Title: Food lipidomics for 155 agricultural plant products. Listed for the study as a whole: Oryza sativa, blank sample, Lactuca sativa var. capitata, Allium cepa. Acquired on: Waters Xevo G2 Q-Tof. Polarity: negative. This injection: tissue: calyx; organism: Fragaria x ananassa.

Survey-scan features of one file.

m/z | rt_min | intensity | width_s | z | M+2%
1006.758 | 7.90 | 9.8e2 | 4 | - | -
1007.781 | 7.90 | 8.8e2 | 2 | - | -
176.842 | 7.92 | 8.9e2 | 4 | - | -
944.784 | 7.94 | 7.0e2 | 2 | - | -
158.975 | 8.03 | 1.1e3 | 5 | - | -
971.798 | 8.04 | 7.6e2 | 2 | 1 | -
991.782 | 8.04 | 8.3e2 | 1 | - | -
176.845 | 8.05 | 9.4e2 | 9 | - | -
299.202 | 8.06 | 8.0e2 | 1 | - | -
1007.773 | 8.07 | 1.1e3 | 6 | - | -
989.779 | 8.09 | 1.1e4 | 6 | 1 | 28
943.777 | 8.09 | 1.4e3 | 5 | 1 | -
1006.775 | 8.10 | 1.6e3 | 6 | - | -
979.749 | 8.12 | 1.5e3 | 6 | 1 | 52
299.204 | 8.16 | 8.1e2 | 3 | - | -
180.841 | 8.17 | 7.8e2 | 14 | - | -
100.934 | 8.21 | 1.4e3 | 4 | - | -
158.976 | 8.22 | 9.4e2 | 1 | 1 | -
176.844 | 8.23 | 1.2e3 | 13 | - | -
178.843 | 8.24 | 1.6e3 | 17 | - | -
971.800 | 8.26 | 1.3e3 | 5 | 1 | -
1017.810 | 8.28 | 1.7e3 | 6 | 1 | 40
158.975 | 8.32 | 1.2e3 | 5 | - | -
903.772 | 8.33 | 9.8e2 | 3 | - | -
903.780 | 8.34 | 8.0e2 | 6 | - | -
691.446 | 8.37 | 7.2e2 | 2 | - | -
180.842 | 8.42 | 7.1e2 | 4 | - | -
921.788 | 8.42 | 1.4e3 | 3 | 1 | -
178.844 | 8.45 | 1.6e3 | 8 | - | -
1035.801 | 8.49 | 8.8e2 | 5 | - | -
1008.788 | 8.50 | 9.1e2 | 5 | - | -
1017.808 | 8.51 | 5.9e3 | 6 | 1 | 33
180.841 | 8.51 | 8.4e2 | 6 | - | -
109.044 | 8.51 | 8.7e2 | 2 | - | -
1034.800 | 8.53 | 1.1e3 | 5 | - | -
1007.781 | 8.54 | 1.4e3 | 5 | 1 | 34
158.976 | 8.54 | 9.0e2 | 6 | - | -
109.034 | 8.56 | 8.7e2 | 1 | - | -
158.974 | 8.57 | 7.6e2 | 3 | - | -
178.843 | 8.68 | 1.5e3 | 12 | - | -
299.202 | 8.69 | 7.2e2 | 2 | - | -
999.838 | 8.69 | 7.2e2 | 4 | - | -
1046.838 | 8.71 | 8.2e2 | 6 | 1 | -
299.205 | 8.72 | 8.8e2 | 2 | - | -
176.844 | 8.74 | 1.2e3 | 36 | - | -
931.806 | 8.76 | 1.6e3 | 8 | 1 | -
299.200 | 8.77 | 9.6e2 | 2 | - | -
946.775 | 8.78 | 2.1e3 | 7 | - | -
180.841 | 8.79 | 8.2e2 | 7 | - | -
947.775 | 8.79 | 1.6e3 | 5 | - | -
949.827 | 8.82 | 9.7e2 | 3 | - | -
158.976 | 8.84 | 9.5e2 | 6 | - | -
180.842 | 8.85 | 7.2e2 | 3 | - | -
100.933 | 8.86 | 9.0e2 | 9 | - | -
949.814 | 8.87 | 1.4e3 | 7 | 1 | 26
947.785 | 8.89 | 1.1e3 | 3 | - | -
837.764 | 8.89 | 7.0e2 | 8 | - | -
1063.823 | 8.93 | 7.0e2 | 3 | - | -
1045.844 | 8.93 | 3.6e3 | 6 | 1 | 36
299.204 | 8.94 | 8.2e2 | 4 | - | -
1062.844 | 8.95 | 9.6e2 | 2 | 1 | -
100.934 | 9.13 | 1.5e3 | 2 | - | -
109.040 | 9.14 | 7.4e2 | 3 | - | -
176.843 | 9.14 | 1.1e3 | 13 | - | -
180.840 | 9.14 | 9.8e2 | 9 | - | -
158.976 | 9.16 | 9.2e2 | 12 | - | -
959.838 | 9.25 | 8.6e2 | 1 | - | -
975.814 | 9.28 | 1.4e3 | 9 | - | -
178.841 | 9.29 | 1.8e3 | 34 | - | -
109.042 | 9.30 | 7.8e2 | 2 | - | -
977.861 | 9.32 | 8.2e2 | 3 | 1 | -
974.809 | 9.32 | 2.1e3 | 10 | - | -
1075.879 | 9.34 | 8.9e2 | 2 | - | -
973.800 | 9.36 | 7.4e2 | 4 | - | -
1074.875 | 9.36 | 1.3e3 | 3 | - | -
1073.879 | 9.37 | 1.7e3 | 6 | 1 | -
219.844 | 9.38 | 8.2e2 | 2 | - | -
180.839 | 9.40 | 1.2e3 | 2 | - | -
158.972 | 9.47 | 9.0e2 | 1 | - | -
158.974 | 9.52 | 1.0e3 | 4 | - | -
180.839 | 9.59 | 9.0e2 | 7 | - | -
320.716 | 9.61 | 9.2e2 | 2 | - | -
100.933 | 9.62 | 8.6e2 | 9 | - | -
176.844 | 9.63 | 1.2e3 | 24 | - | -
109.039 | 9.64 | 7.3e2 | 2 | - | -
1002.840 | 9.71 | 1.8e3 | 8 | - | -
180.840 | 9.72 | 7.1e2 | 7 | - | -
1003.839 | 9.73 | 1.2e3 | 4 | 1 | -
100.932 | 9.74 | 8.3e2 | 6 | - | -
1003.847 | 9.78 | 1.2e3 | 4 | - | -
180.841 | 9.79 | 7.9e2 | 3 | - | -
100.935 | 9.80 | 8.9e2 | 2 | - | -
299.201 | 9.81 | 1.0e3 | 3 | - | -
158.973 | 9.85 | 9.5e2 | 3 | - | -
100.933 | 9.86 | 8.4e2 | 8 | - | -
176.844 | 9.93 | 1.4e3 | 7 | - | -
180.841 | 9.98 | 9.2e2 | 7 | - | -
158.973 | 9.98 | 8.0e2 | 4 | - | -
299.200 | 10.03 | 1.0e3 | 5 | 1 | -
109.039 | 10.04 | 8.5e2 | 1 | - | -
